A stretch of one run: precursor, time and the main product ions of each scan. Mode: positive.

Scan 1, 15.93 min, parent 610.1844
77.0898 = 8%
91.0573 = 13%
106.1318 = 7%
109.0879 = 8%
128.0463 = 9%
220.1441 = 8%
239.0952 = 25%
285.0095 = 21%
299.0616 = 36%
331.7889 = 8%
355.0701 = 100%
373.0796 = 13%
454.0868 = 10%
461.0789 = 9%
507.5369 = 10%
610.1856 = 28%

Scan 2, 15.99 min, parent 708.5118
116.0179 = 8%
327.0797 = 28%
327.2105 = 8%
375.8440 = 7%
383.1419 = 15%
414.5099 = 8%
439.2042 = 15%
495.2690 = 48%
525.3026 = 8%
551.3315 = 42%
607.3943 = 45%
613.2909 = 9%
663.4569 = 100%
708.5154 = 14%

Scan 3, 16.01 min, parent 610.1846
83.8863 = 15%
91.0572 = 30%
134.8412 = 15%
161.8000 = 13%
167.0556 = 19%
220.7762 = 14%
239.0951 = 21%
241.0920 = 17%
267.1944 = 14%
267.2261 = 15%
285.0096 = 28%
287.0068 = 17%
293.8914 = 14%
299.0616 = 33%
355.0701 = 59%
356.0712 = 38%
357.0677 = 100%
373.0813 = 17%
418.9941 = 15%
420.9938 = 19%
438.0380 = 15%
502.0217 = 15%

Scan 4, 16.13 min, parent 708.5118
109.1479 = 7%
151.9234 = 9%
210.8794 = 9%
327.0797 = 35%
330.9903 = 8%
342.2881 = 9%
344.2665 = 8%
383.1438 = 13%
390.4325 = 8%
439.2058 = 12%
482.7895 = 8%
495.2685 = 74%
523.5826 = 8%
525.7826 = 9%
551.3318 = 52%
598.2748 = 8%
607.3939 = 37%
663.4573 = 100%
663.4901 = 10%
669.3052 = 8%
701.9943 = 7%
708.5154 = 24%

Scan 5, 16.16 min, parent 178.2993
96.9686 = 10%
118.1568 = 10%
121.0885 = 19%
134.0964 = 100%
138.0309 = 9%
148.0574 = 11%
148.0624 = 13%
148.0672 = 21%
148.0722 = 21%
148.0773 = 33%
148.0826 = 42%
148.0873 = 19%
148.0928 = 24%
148.0976 = 18%
148.1025 = 12%
148.1170 = 9%
149.1199 = 33%
163.1358 = 12%

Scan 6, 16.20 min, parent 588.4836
129.0543 = 31%
142.0919 = 27%
155.9497 = 34%
179.1798 = 38%
197.1901 = 31%
279.1436 = 36%
345.0246 = 40%
373.7365 = 32%
438.4782 = 28%
497.5277 = 30%
499.5884 = 29%
555.2756 = 32%
588.4830 = 100%

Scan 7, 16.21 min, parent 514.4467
103.0191 = 26%
137.9683 = 26%
147.0651 = 27%
152.9752 = 30%
169.8608 = 26%
178.1040 = 27%
180.1785 = 28%
200.2288 = 33%
252.2364 = 27%
256.1784 = 29%
294.2926 = 29%
365.1628 = 28%
480.0516 = 29%
497.4562 = 33%
514.4459 = 100%

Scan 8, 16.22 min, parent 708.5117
96.0742 = 7%
103.1232 = 7%
227.1994 = 6%
327.0798 = 32%
334.1842 = 8%
383.1435 = 18%
385.3048 = 7%
431.9962 = 6%
439.2057 = 8%
460.7300 = 6%
490.2121 = 7%
495.2685 = 31%
498.5897 = 6%
551.3317 = 25%
607.3935 = 33%
633.2430 = 7%
663.4571 = 100%
708.5168 = 9%

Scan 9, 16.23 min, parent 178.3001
75.9896 = 16%
80.1012 = 13%
106.9361 = 16%
121.0884 = 44%
134.0963 = 100%
135.1043 = 17%
149.1198 = 68%
163.1357 = 16%

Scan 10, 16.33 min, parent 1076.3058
159.8537 = 42%
174.9780 = 43%
226.8520 = 43%
262.3007 = 45%
299.0620 = 86%
355.0710 = 100%
356.0697 = 70%
357.0660 = 91%
359.0289 = 60%
361.0303 = 46%
371.1017 = 77%
373.0985 = 87%
412.1047 = 49%
429.0889 = 66%
431.0862 = 85%
434.6995 = 54%
445.1204 = 54%
446.1238 = 46%
465.7004 = 52%
573.2222 = 47%
573.9446 = 48%
1055.1383 = 59%

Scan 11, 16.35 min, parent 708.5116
121.9784 = 11%
209.1242 = 10%
274.8568 = 12%
290.2688 = 11%
308.9415 = 11%
314.9305 = 12%
327.0798 = 51%
383.1427 = 26%
439.2060 = 31%
495.2690 = 54%
502.9527 = 11%
545.7333 = 11%
551.3320 = 45%
607.3947 = 22%
663.4576 = 100%
670.3782 = 12%
706.8251 = 12%

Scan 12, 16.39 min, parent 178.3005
121.0884 = 35%
134.0963 = 100%
149.1199 = 44%
163.1356 = 25%

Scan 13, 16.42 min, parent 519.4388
95.0729 = 4%
98.9322 = 4%
106.9945 = 4%
148.0604 = 6%
148.0661 = 7%
148.0710 = 11%
148.0762 = 11%
148.0818 = 16%
148.0873 = 9%
148.0926 = 8%
148.0979 = 7%
148.1029 = 5%
148.1133 = 4%
175.9389 = 4%
274.3065 = 4%
326.6918 = 4%
358.1849 = 3%
423.1176 = 5%
519.4387 = 100%

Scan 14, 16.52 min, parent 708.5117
83.0841 = 10%
90.9799 = 10%
153.8598 = 10%
176.8027 = 10%
221.0805 = 11%
327.0798 = 44%
344.7459 = 11%
353.7128 = 11%
383.1429 = 29%
439.2039 = 19%
440.4768 = 11%
495.2688 = 55%
551.3304 = 35%
583.5455 = 11%
607.3936 = 56%
663.4569 = 100%
708.5153 = 13%

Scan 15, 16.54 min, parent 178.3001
71.0634 = 8%
107.0580 = 10%
109.8601 = 8%
114.9987 = 10%
121.0885 = 37%
134.0963 = 100%
148.0525 = 12%
148.0574 = 11%
148.0627 = 14%
148.0679 = 19%
148.0731 = 27%
148.0786 = 38%
148.0841 = 38%
148.0896 = 24%
148.0948 = 25%
148.0999 = 11%
148.1102 = 9%
149.1198 = 48%
163.1352 = 15%

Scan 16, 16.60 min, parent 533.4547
83.9405 = 5%
101.9608 = 5%
154.0410 = 5%
264.7840 = 5%
341.2921 = 5%
533.4542 = 100%

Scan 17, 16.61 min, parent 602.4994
75.0252 = 39%
77.8731 = 37%
87.9148 = 38%
124.9020 = 39%
181.9720 = 48%
212.2276 = 36%
254.0554 = 41%
261.9167 = 38%
365.8958 = 39%
553.9080 = 48%
602.4994 = 100%

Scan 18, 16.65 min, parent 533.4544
84.9951 = 6%
136.1459 = 5%
166.1864 = 5%
392.1818 = 6%
474.8548 = 6%
494.0481 = 6%
533.4545 = 100%

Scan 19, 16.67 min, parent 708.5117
85.0160 = 4%
160.9384 = 4%
214.8663 = 3%
252.0907 = 4%
270.1607 = 3%
270.7508 = 5%
301.2868 = 4%
306.0840 = 4%
327.0798 = 30%
327.8449 = 4%
336.0682 = 3%
345.9468 = 4%
382.3485 = 4%
383.1432 = 20%
439.2052 = 20%
495.2684 = 77%
541.7944 = 4%
551.3317 = 58%
590.7289 = 4%
607.3945 = 40%
663.4570 = 100%
708.5143 = 15%

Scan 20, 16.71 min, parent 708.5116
148.0593 = 4%
148.0643 = 5%
148.0697 = 9%
148.0749 = 12%
148.0805 = 16%
148.0861 = 11%
148.0913 = 8%
148.0964 = 5%
201.2298 = 4%
327.0795 = 5%
328.0828 = 8%
384.1458 = 5%
440.2086 = 6%
496.2721 = 27%
497.2750 = 30%
552.3348 = 11%
553.3384 = 24%
608.3949 = 8%
609.4007 = 29%
664.4617 = 6%
665.4637 = 100%
682.5983 = 4%

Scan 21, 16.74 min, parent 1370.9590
141.0345 = 4%
145.1711 = 4%
238.9426 = 4%
268.1428 = 4%
291.2785 = 5%
327.0784 = 44%
331.7469 = 6%
377.3327 = 5%
383.1409 = 31%
399.8041 = 5%
439.2038 = 17%
495.2657 = 22%
544.9476 = 5%
551.3286 = 20%
598.4968 = 4%
607.3909 = 29%
663.4537 = 100%
690.2326 = 5%
708.5112 = 41%
773.0570 = 5%
939.5435 = 6%
1249.0935 = 5%

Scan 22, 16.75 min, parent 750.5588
88.1119 = 100%
134.9203 = 9%
142.1112 = 9%
148.0663 = 22%
148.0719 = 27%
148.0772 = 38%
148.0830 = 34%
148.0885 = 28%
148.0939 = 21%
148.0995 = 14%
148.1043 = 11%
163.0302 = 10%
174.9343 = 10%
234.1621 = 11%
377.2586 = 10%
487.9496 = 13%
507.7083 = 13%
517.4389 = 11%
603.0538 = 12%
644.2994 = 12%
650.1575 = 14%
742.9878 = 14%

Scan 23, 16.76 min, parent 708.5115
148.0688 = 3%
148.0744 = 3%
148.0801 = 5%
148.0860 = 4%
148.0915 = 3%
327.0782 = 8%
328.0820 = 10%
329.0846 = 5%
383.1406 = 4%
384.1447 = 6%
385.1472 = 3%
440.2065 = 5%
441.2100 = 3%
495.2659 = 4%
496.2694 = 20%
497.2729 = 23%
552.3315 = 12%
553.3352 = 21%
608.3939 = 8%
609.3976 = 28%
664.4565 = 9%
665.4601 = 100%

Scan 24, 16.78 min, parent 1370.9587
263.7235 = 2%
293.2329 = 2%
327.0781 = 16%
364.3255 = 2%
383.1408 = 13%
392.2574 = 2%
404.1047 = 3%
431.2731 = 3%
439.2036 = 11%
457.3741 = 2%
495.2660 = 42%
551.3288 = 55%
570.9935 = 2%
592.6700 = 2%
607.3911 = 37%
663.4537 = 100%
708.5114 = 55%
730.2963 = 2%

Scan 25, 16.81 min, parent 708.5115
327.0797 = 25%
383.1427 = 14%
439.2057 = 13%
495.2685 = 66%
551.3315 = 47%
607.3942 = 38%
663.3896 = 2%
663.4570 = 100%
708.5151 = 13%

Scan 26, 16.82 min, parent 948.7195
133.0858 = 20%
148.0633 = 15%
148.0687 = 18%
148.0743 = 17%
148.0798 = 33%
148.0856 = 23%
148.0910 = 19%
148.0961 = 12%
148.1015 = 8%
254.0219 = 8%
267.1829 = 9%
281.3351 = 8%
341.3414 = 8%
350.1857 = 9%
372.1101 = 8%
423.2850 = 9%
454.0921 = 7%
593.0361 = 9%
928.6306 = 9%
931.6935 = 32%
940.3875 = 8%
948.7188 = 100%

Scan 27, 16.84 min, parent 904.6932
133.0858 = 12%
142.9956 = 6%
148.0270 = 6%
148.0480 = 8%
148.0583 = 7%
148.0637 = 14%
148.0688 = 18%
148.0742 = 21%
148.0798 = 34%
148.0855 = 22%
148.0907 = 17%
148.0961 = 13%
148.1019 = 6%
177.1122 = 8%
240.1086 = 8%
258.7405 = 7%
332.2643 = 9%
588.2610 = 10%
610.2471 = 9%
644.8091 = 8%
887.6678 = 23%
904.6925 = 100%

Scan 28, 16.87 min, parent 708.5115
251.0479 = 2%
327.0799 = 52%
383.1431 = 31%
439.2059 = 18%
495.2688 = 67%
551.3316 = 42%
607.3945 = 37%
663.4131 = 2%
663.4572 = 100%
708.5154 = 12%

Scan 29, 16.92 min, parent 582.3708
148.0672 = 4%
148.0722 = 4%
148.0773 = 5%
148.0827 = 6%
148.0879 = 4%
148.0929 = 3%
148.0980 = 3%
327.0779 = 21%
397.1562 = 10%
467.2346 = 28%
537.3130 = 100%
582.3710 = 4%

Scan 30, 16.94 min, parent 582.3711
84.9664 = 3%
89.9333 = 3%
117.9787 = 3%
158.9834 = 3%
228.1820 = 3%
253.3138 = 3%
313.3768 = 3%
319.0616 = 3%
320.6659 = 3%
327.0779 = 8%
328.0815 = 5%
398.1608 = 5%
467.2351 = 5%
468.2377 = 16%
537.3131 = 10%
538.3167 = 100%

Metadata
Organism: Escherichia coli
MS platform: Orbitrap Fusion Lumos
Preparation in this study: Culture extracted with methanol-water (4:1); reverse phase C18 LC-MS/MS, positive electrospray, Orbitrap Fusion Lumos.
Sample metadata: extract: methanol-water (4:1); method: C18 reverse phase, positive ESI, Orbitrap Fusion Lumos; strain: BL21(DE3); bile acid set: unconjugated (CD); treatment: untreated; material: bacterial culture; genotype: expressing Bifidobacterium bile salt hydrolase
Dataset: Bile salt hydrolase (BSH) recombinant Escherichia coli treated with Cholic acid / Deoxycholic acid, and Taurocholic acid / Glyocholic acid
